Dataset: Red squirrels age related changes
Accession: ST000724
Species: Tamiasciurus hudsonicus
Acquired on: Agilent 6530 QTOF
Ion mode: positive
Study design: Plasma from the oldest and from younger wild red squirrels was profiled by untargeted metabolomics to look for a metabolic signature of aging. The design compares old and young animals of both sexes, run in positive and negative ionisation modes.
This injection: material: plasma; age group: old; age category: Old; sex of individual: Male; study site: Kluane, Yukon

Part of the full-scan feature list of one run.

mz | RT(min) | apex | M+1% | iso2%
128.107 | 1.07 | 1.0e4 | - | -
145.032 | 1.08 | 6.1e3 | - | -
143.066 | 1.08 | 5.9e3 | - | -
123.053 | 1.08 | 1.8e4 | - | -
125.022 | 1.10 | 8.5e3 | - | -
156.069 | 1.10 | 6.1e3 | - | -
197.986 | 1.10 | 3.2e3 | - | -
273.085 | 1.11 | 8.5e3 | - | -
404.177 | 1.13 | 8.4e3 | 27 | 9
147.075 | 1.13 | 6.8e3 | - | -
143.033 | 1.13 | 6.7e3 | - | -
140.061 | 1.15 | 7.0e3 | - | -
202.109 | 1.15 | 2.9e3 | - | -
172.042 | 1.16 | 9.0e3 | - | -
204.122 | 1.16 | 3.8e3 | - | -
101.025 | 1.18 | 1.3e4 | - | -
213.983 | 1.18 | 3.1e3 | - | -
427.111 | 1.18 | 1.2e4 | - | -
141.019 | 1.18 | 5.6e3 | - | -
139.051 | 1.20 | 1.1e4 | - | -
152.034 | 1.22 | 1.4e4 | - | -
84.046 | 1.22 | 6.1e3 | - | -
107.071 | 1.23 | 3.7e3 | - | -
148.098 | 1.24 | 1.1e4 | - | -
290.136 | 1.25 | 6.6e3 | - | -
162.108 | 1.25 | 4.5e3 | - | -
233.113 | 1.26 | 2.9e3 | - | -
276.087 | 1.27 | 1.4e4 | 17 | 10
192.070 | 1.27 | 4.1e3 | - | -
154.046 | 1.29 | 9.2e3 | - | -
132.073 | 1.29 | 5.7e3 | - | -
125.021 | 1.30 | 8.0e3 | - | -
167.074 | 1.30 | 4.9e3 | - | -
197.989 | 1.30 | 3.2e3 | - | -
143.066 | 1.31 | 7.8e3 | - | -
158.117 | 1.31 | 3.5e3 | - | -
145.097 | 1.31 | 2.8e3 | - | -
140.067 | 1.32 | 7.3e3 | - | -
115.050 | 1.32 | 5.0e3 | - | -
186.109 | 1.32 | 3.3e3 | - | -
229.154 | 1.33 | 1.5e4 | - | -
123.043 | 1.33 | 1.5e4 | 11 | -
147.042 | 1.33 | 1.1e4 | - | -
472.143 | 1.33 | 4.7e3 | 27 | -
363.153 | 1.33 | 3.5e3 | 33 | -
307.045 | 1.34 | 1.6e4 | 15 | -
450.162 | 1.34 | 9.0e3 | 29 | 7
147.070 | 1.34 | 8.2e3 | - | -
119.048 | 1.34 | 7.4e3 | - | -
248.149 | 1.34 | 4.5e3 | - | -
141.014 | 1.34 | 4.4e3 | - | -
213.980 | 1.34 | 3.4e3 | - | -
175.114 | 1.34 | 3.1e3 | - | -
188.126 | 1.35 | 4.9e3 | 22 | -
125.987 | 1.35 | 4.8e3 | - | -
167.069 | 1.35 | 4.8e3 | - | -
231.090 | 1.36 | 2.8e3 | - | -
141.959 | 1.37 | 7.5e3 | - | -
575.124 | 1.37 | 6.7e3 | 29 | -
142.085 | 1.37 | 2.9e3 | - | -
185.041 | 1.38 | 7.8e3 | - | -
233.010 | 1.38 | 6.2e3 | - | -
267.061 | 1.38 | 4.3e3 | 22 | -
145.049 | 1.38 | 5.2e3 | - | -
113.034 | 1.39 | 9.5e3 | - | -
127.037 | 1.43 | 1.4e4 | - | -
149.019 | 1.43 | 3.6e3 | - | -
69.070 | 1.44 | 8.1e3 | - | -
124.029 | 1.44 | 4.9e3 | - | -
263.022 | 1.44 | 3.8e3 | - | -
247.050 | 1.45 | 4.6e3 | - | -
200.000 | 1.46 | 2.9e3 | - | -
144.101 | 1.47 | 7.5e3 | - | -
351.096 | 1.47 | 4.7e3 | - | -
115.025 | 1.47 | 3.5e3 | - | -
241.154 | 1.48 | 3.3e3 | - | -
233.062 | 1.48 | 5.8e3 | - | -
408.150 | 1.49 | 3.8e3 | - | -
176.069 | 1.52 | 6.3e3 | - | -
142.940 | 1.53 | 3.4e3 | - | -
432.237 | 1.54 | 4.5e3 | - | -
174.124 | 1.55 | 4.0e3 | - | -
307.045 | 1.59 | 1.3e4 | 16 | 13
340.197 | 1.60 | 1.7e4 | 19 | -
189.077 | 1.68 | 3.8e3 | - | -
211.059 | 1.69 | 3.2e3 | - | -
129.064 | 1.69 | 2.8e3 | - | -
194.117 | 1.70 | 2.9e3 | - | -
232.071 | 1.71 | 2.9e3 | - | -
130.077 | 1.73 | 5.9e3 | - | -
105.528 | 1.73 | 3.5e3 | - | -
296.197 | 1.76 | 6.4e3 | 18 | -
203.072 | 1.76 | 4.0e3 | - | -
172.976 | 1.78 | 4.5e3 | - | -
72.081 | 1.78 | 3.0e3 | - | -
128.070 | 1.79 | 3.1e3 | - | -
171.063 | 1.80 | 2.8e3 | - | -
160.076 | 1.81 | 1.6e4 | - | -
177.102 | 1.81 | 1.2e4 | - | -
203.079 | 1.81 | 5.2e3 | - | -
221.092 | 1.82 | 7.3e3 | - | -
499.165 | 1.82 | 7.1e3 | 22 | -
154.063 | 1.82 | 6.5e3 | - | -
145.083 | 1.82 | 2.9e3 | - | -
293.244 | 1.83 | 9.3e3 | - | -
175.048 | 1.84 | 1.2e4 | - | -
157.083 | 1.84 | 9.4e3 | - | -
136.043 | 1.84 | 5.5e3 | - | -
443.128 | 1.85 | 4.8e3 | - | -
216.123 | 1.85 | 4.3e3 | 22 | -
276.144 | 1.87 | 3.0e3 | - | -
152.057 | 1.88 | 1.1e4 | - | -
294.155 | 1.88 | 8.7e3 | 16 | -
211.088 | 1.89 | 3.1e3 | - | -
211.085 | 1.90 | 3.0e3 | - | -
171.063 | 1.93 | 3.1e3 | - | -
147.076 | 1.97 | 3.0e3 | - | -
225.085 | 1.98 | 2.8e3 | - | -
146.081 | 2.01 | 2.9e3 | - | -
168.063 | 2.02 | 5.6e3 | - | -
203.055 | 2.03 | 4.6e3 | - | -
212.091 | 2.05 | 3.3e3 | - | -
230.137 | 2.05 | 2.9e3 | - | -
174.112 | 2.07 | 8.2e3 | 18 | -
220.101 | 2.08 | 2.8e3 | - | -
115.039 | 2.12 | 4.2e3 | - | -
189.105 | 2.13 | 3.8e3 | - | -
155.032 | 2.13 | 3.6e3 | - | -
227.054 | 2.13 | 2.8e3 | - | -
139.037 | 2.13 | 1.1e4 | - | -
99.044 | 2.13 | 4.1e3 | - | -
169.048 | 2.14 | 1.6e4 | - | -
182.985 | 2.14 | 4.4e3 | - | -
275.078 | 2.15 | 2.8e3 | - | -
252.123 | 2.16 | 5.8e3 | - | -
147.074 | 2.16 | 2.8e3 | - | -
166.048 | 2.22 | 9.2e3 | - | -
163.086 | 2.23 | 3.1e3 | - | -
136.075 | 2.23 | 4.8e3 | - | -
94.065 | 2.23 | 4.7e3 | - | -
231.074 | 2.23 | 3.9e3 | - | -
158.154 | 2.24 | 6.0e3 | - | -
289.090 | 2.24 | 4.4e3 | - | -
101.060 | 2.29 | 1.7e4 | 9 | -
141.052 | 2.29 | 1.1e4 | - | -
322.122 | 2.30 | 9.6e3 | 20 | -
151.096 | 2.33 | 4.1e3 | - | -
367.151 | 2.33 | 3.0e3 | 24 | -
215.089 | 2.34 | 5.6e3 | - | -
247.129 | 2.39 | 5.9e3 | - | -
158.003 | 2.39 | 3.8e3 | - | -
201.109 | 2.40 | 4.4e3 | - | -
172.977 | 2.43 | 7.0e3 | - | -
279.100 | 2.43 | 5.0e3 | 17 | -
141.958 | 2.43 | 1.8e4 | - | -
127.071 | 2.44 | 3.3e3 | - | -
132.067 | 2.49 | 7.4e3 | - | -
179.093 | 2.49 | 5.6e3 | - | -
247.093 | 2.54 | 6.6e3 | - | -
210.015 | 2.55 | 3.6e3 | - | -
534.170 | 2.56 | 4.6e3 | 32 | -
331.131 | 2.56 | 4.4e3 | 27 | -
148.045 | 2.56 | 3.6e3 | - | -
103.023 | 2.58 | 1.0e4 | 8 | -
100.081 | 2.58 | 4.7e3 | - | -
107.017 | 2.58 | 3.0e3 | - | -
298.083 | 2.59 | 3.6e3 | 17 | -
298.079 | 2.60 | 3.4e3 | 26 | -
239.049 | 2.61 | 5.2e3 | - | -
141.020 | 2.62 | 4.4e3 | - | -
157.969 | 2.62 | 3.1e3 | - | -
118.054 | 2.63 | 6.4e3 | - | -
182.949 | 2.63 | 3.2e3 | - | -
146.116 | 2.70 | 2.9e3 | - | -
86.097 | 2.71 | 3.6e3 | - | -
230.096 | 2.73 | 3.8e3 | - | -
203.073 | 2.73 | 3.5e3 | - | -
202.143 | 2.74 | 1.1e4 | - | -
127.050 | 2.83 | 4.5e3 | - | -
366.127 | 2.83 | 3.1e3 | - | -
137.047 | 2.84 | 3.5e3 | - | -
366.124 | 2.85 | 3.2e3 | - | -
142.965 | 2.85 | 3.0e3 | - | -
260.093 | 2.85 | 2.9e3 | - | -
311.124 | 2.88 | 4.5e3 | 17 | -
250.094 | 2.88 | 3.3e3 | - | -
207.032 | 2.89 | 4.2e3 | - | -
242.071 | 2.89 | 3.6e3 | - | -
225.043 | 2.90 | 6.9e3 | 13 | -
135.013 | 2.90 | 4.9e3 | - | -
276.181 | 2.93 | 7.5e3 | 18 | -
154.050 | 2.97 | 4.6e3 | - | -
141.053 | 2.98 | 5.1e3 | - | -
185.078 | 3.01 | 8.7e3 | - | -
127.074 | 3.02 | 4.2e3 | - | -
158.081 | 3.04 | 1.8e4 | 12 | -
140.070 | 3.04 | 4.6e3 | - | -
182.078 | 3.04 | 3.2e3 | - | -
181.069 | 3.05 | 2.9e3 | - | -
207.087 | 3.06 | 8.2e3 | 17 | -
144.101 | 3.09 | 3.2e3 | - | -
158.019 | 3.18 | 5.3e3 | - | -
200.072 | 3.22 | 5.4e3 | - | -
146.117 | 3.25 | 5.5e3 | - | -
259.116 | 3.26 | 3.4e3 | - | -
182.985 | 3.27 | 4.9e3 | - | -
144.102 | 3.31 | 1.7e4 | - | -
385.196 | 3.31 | 2.8e3 | 31 | -
97.970 | 3.32 | 3.0e3 | - | -
178.090 | 3.33 | 1.1e4 | - | -
158.004 | 3.36 | 4.1e3 | - | -
129.536 | 3.39 | 6.5e3 | - | -
150.051 | 3.39 | 4.6e3 | - | -
216.068 | 3.39 | 4.0e3 | - | -
258.071 | 3.40 | 2.9e3 | - | -
126.975 | 3.44 | 3.3e3 | - | -
172.976 | 3.47 | 8.1e3 | 11 | -
141.958 | 3.48 | 1.8e4 | - | -
261.103 | 3.49 | 3.5e3 | - | -
157.084 | 3.54 | 1.5e4 | 12 | -
146.117 | 3.56 | 6.8e3 | - | -
61.008 | 3.59 | 4.3e3 | - | -
311.161 | 3.59 | 5.8e3 | 22 | -
203.029 | 3.60 | 4.0e3 | - | -
113.524 | 3.61 | 3.3e3 | - | -
101.060 | 3.62 | 1.1e4 | - | -
255.134 | 3.62 | 4.4e3 | - | -
185.012 | 3.62 | 3.5e3 | - | -
242.011 | 3.62 | 2.9e3 | - | -
237.123 | 3.63 | 4.3e3 | 16 | -
667.199 | 3.63 | 3.5e3 | 45 | -
277.116 | 3.63 | 2.9e3 | - | -
217.104 | 3.65 | 8.3e3 | - | -
196.097 | 3.66 | 8.3e3 | - | -
195.122 | 3.66 | 2.9e3 | - | -
243.055 | 3.67 | 5.0e3 | - | -
399.214 | 3.67 | 3.4e3 | 35 | 31
132.083 | 3.68 | 1.3e4 | - | -
130.065 | 3.68 | 9.0e3 | - | -
431.171 | 3.68 | 6.0e3 | 33 | 66
197.127 | 3.68 | 4.1e3 | - | -
160.091 | 3.68 | 3.5e3 | - | -
145.079 | 3.68 | 3.1e3 | - | -
147.063 | 3.69 | 1.1e4 | - | -
413.179 | 3.69 | 1.1e4 | 25 | 7
144.080 | 3.69 | 9.1e3 | - | -
143.071 | 3.69 | 7.6e3 | - | -
133.081 | 3.69 | 5.2e3 | - | -
161.086 | 3.69 | 6.4e3 | - | -
131.066 | 3.69 | 3.6e3 | - | -
118.075 | 3.70 | 4.6e3 | - | -
384.116 | 3.75 | 3.7e3 | - | -
312.131 | 3.76 | 4.2e3 | 17 | -
367.150 | 3.81 | 3.1e3 | 24 | 31
158.003 | 3.84 | 4.4e3 | - | -
215.096 | 3.84 | 1.4e4 | 14 | -
197.128 | 3.87 | 4.6e3 | - | -
151.079 | 3.88 | 4.8e3 | - | -
151.077 | 3.89 | 4.6e3 | - | -
173.061 | 3.90 | 4.4e3 | - | -
59.050 | 3.90 | 3.8e3 | - | -
153.054 | 3.91 | 3.6e3 | - | -
188.126 | 3.93 | 9.0e3 | 17 | -
205.047 | 3.93 | 4.3e3 | 17 | -
131.524 | 3.93 | 3.2e3 | - | -
118.086 | 3.95 | 5.3e3 | - | -
146.117 | 3.96 | 3.9e3 | - | -
136.062 | 3.97 | 2.8e3 | - | -
115.075 | 3.99 | 3.4e3 | - | -
155.068 | 3.99 | 2.9e3 | 17 | -
207.094 | 3.99 | 3.2e3 | - | -
83.050 | 4.04 | 1.3e4 | - | -
225.112 | 4.04 | 3.3e3 | - | -
382.178 | 4.04 | 3.1e3 | - | -
132.102 | 4.05 | 4.0e3 | - | -
126.976 | 4.07 | 3.0e3 | - | -
382.182 | 4.07 | 2.9e3 | - | -
159.025 | 4.10 | 3.6e3 | - | -
304.104 | 4.11 | 1.4e4 | - | -
163.016 | 4.11 | 9.8e3 | 17 | -
183.529 | 4.11 | 6.2e3 | 19 | -
343.062 | 4.11 | 3.0e3 | 17 | -
214.051 | 4.18 | 6.4e3 | - | -
192.069 | 4.18 | 5.6e3 | 13 | -
181.083 | 4.19 | 5.2e3 | - | -
60.081 | 4.20 | 3.0e3 | - | -
183.099 | 4.24 | 3.3e3 | - | -
187.095 | 4.24 | 2.9e3 | - | -
236.128 | 4.27 | 1.4e4 | 16 | -
246.171 | 4.31 | 2.9e3 | - | -
224.098 | 4.34 | 4.4e3 | - | -
225.111 | 4.34 | 4.3e3 | - | -
246.074 | 4.34 | 3.2e3 | - | -
293.064 | 4.35 | 6.9e3 | - | -
160.097 | 4.39 | 8.1e3 | - | -
182.079 | 4.39 | 6.7e3 | - | -
76.040 | 4.39 | 3.5e3 | - | -
220.121 | 4.39 | 2.8e3 | 16 | -
187.108 | 4.42 | 9.9e3 | - | -
209.090 | 4.42 | 3.8e3 | - | -
244.064 | 4.42 | 3.4e3 | - | -
211.059 | 4.43 | 5.8e3 | 10 | -
261.146 | 4.44 | 3.3e3 | 18 | -
210.045 | 4.46 | 5.5e3 | - | -
135.101 | 4.46 | 3.2e3 | - | -
151.073 | 4.46 | 2.8e3 | - | -
157.084 | 4.47 | 9.9e3 | 10 | -
284.150 | 4.50 | 5.5e3 | 20 | -
226.017 | 4.50 | 4.0e3 | - | -
175.034 | 4.51 | 4.4e3 | - | -
145.122 | 4.51 | 3.2e3 | - | -
225.106 | 4.52 | 8.8e3 | - | -
185.115 | 4.53 | 6.0e3 | - | -
298.097 | 4.57 | 1.4e4 | 16 | 7
245.045 | 4.57 | 5.5e3 | - | -
508.270 | 4.59 | 6.0e3 | 30 | -
414.183 | 4.59 | 9.6e3 | 20 | 32
424.212 | 4.59 | 6.0e3 | 21 | -
311.128 | 4.59 | 4.0e3 | - | -
198.045 | 4.60 | 5.2e3 | - | -
79.054 | 4.60 | 2.9e3 | 11 | -
97.037 | 4.62 | 2.9e3 | - | -
185.114 | 4.69 | 3.1e3 | - | -
151.073 | 4.69 | 1.2e4 | - | -
129.091 | 4.69 | 3.4e3 | - | -
111.081 | 4.69 | 3.2e3 | - | -
248.119 | 4.71 | 6.3e3 | - | -
126.976 | 4.71 | 3.5e3 | - | -
181.085 | 4.74 | 4.1e3 | - | -
141.092 | 4.75 | 2.9e3 | - | -
199.095 | 4.76 | 4.1e3 | 15 | -
155.070 | 4.79 | 9.5e3 | 13 | -
153.052 | 4.84 | 3.9e3 | - | -
126.979 | 4.85 | 3.0e3 | - | -
160.097 | 4.86 | 4.7e3 | - | -
182.078 | 4.86 | 4.4e3 | - | -
210.044 | 4.89 | 6.9e3 | - | -
226.017 | 4.89 | 6.0e3 | 22 | -
175.034 | 4.89 | 5.1e3 | - | -
251.072 | 4.89 | 3.2e3 | - | -
267.042 | 4.89 | 3.8e3 | - | -
242.062 | 4.89 | 3.3e3 | 23 | -
257.036 | 4.89 | 3.1e3 | - | -
215.024 | 4.89 | 3.1e3 | - | -
267.045 | 4.90 | 3.7e3 | - | -
233.061 | 4.91 | 2.9e3 | - | -
162.055 | 4.93 | 2.8e3 | - | -
381.106 | 4.94 | 4.1e3 | 28 | -
155.014 | 4.94 | 4.1e3 | 10 | -
261.131 | 4.95 | 9.9e3 | - | -
261.041 | 4.96 | 1.3e4 | - | -
266.139 | 4.96 | 7.3e3 | 26 | -
239.147 | 4.96 | 3.3e3 | - | -
130.159 | 4.97 | 6.1e3 | - | -
213.074 | 4.99 | 9.6e3 | 16 | -
173.080 | 4.99 | 4.0e3 | - | -
225.112 | 4.99 | 3.4e3 | - | -
143.107 | 5.01 | 3.8e3 | - | -
138.055 | 5.01 | 3.1e3 | - | -
183.099 | 5.02 | 9.3e3 | - | -
262.069 | 5.02 | 3.0e3 | - | -
240.087 | 5.04 | 3.7e3 | - | -
155.068 | 5.04 | 3.2e3 | - | -
190.050 | 5.05 | 4.6e3 | - | -
126.977 | 5.12 | 3.4e3 | - | -
275.140 | 5.14 | 1.4e4 | 20 | 46
295.129 | 5.18 | 8.6e3 | 19 | 6
116.029 | 5.18 | 2.8e3 | - | -
84.960 | 5.26 | 1.1e4 | - | -
259.088 | 5.26 | 6.6e3 | 18 | -
182.985 | 5.33 | 4.4e3 | - | -
110.009 | 5.34 | 3.3e3 | - | -
182.994 | 5.41 | 4.2e3 | - | -
227.135 | 5.45 | 5.6e3 | - | -
93.055 | 5.47 | 1.0e4 | 8 | -
274.083 | 5.47 | 4.3e3 | - | -
273.077 | 5.48 | 3.6e3 | - | -
138.063 | 5.49 | 1.6e4 | - | -
225.119 | 5.49 | 1.1e4 | 14 | -
206.058 | 5.49 | 6.0e3 | - | -
120.054 | 5.49 | 1.5e4 | - | -
126.985 | 5.54 | 3.5e3 | - | -
211.103 | 5.56 | 2.9e3 | - | -
158.005 | 5.57 | 4.1e3 | - | -
118.087 | 5.65 | 4.2e3 | - | -
134.051 | 5.65 | 3.7e3 | - | -
61.012 | 5.66 | 7.8e3 | - | -
69.074 | 5.66 | 7.1e3 | - | -
217.045 | 5.66 | 4.5e3 | - | -
115.080 | 5.67 | 1.4e4 | - | -
97.069 | 5.67 | 4.0e3 | 14 | -
203.056 | 5.67 | 3.5e3 | - | -
287.164 | 5.70 | 3.1e3 | 32 | -
167.016 | 5.75 | 2.8e3 | - | -
194.085 | 5.77 | 1.6e4 | - | -
76.042 | 5.77 | 4.9e3 | - | -
216.065 | 5.78 | 1.1e4 | - | -
323.077 | 5.78 | 3.5e3 | 21 | -
252.089 | 5.85 | 6.3e3 | 22 | -
274.072 | 5.85 | 3.3e3 | - | -
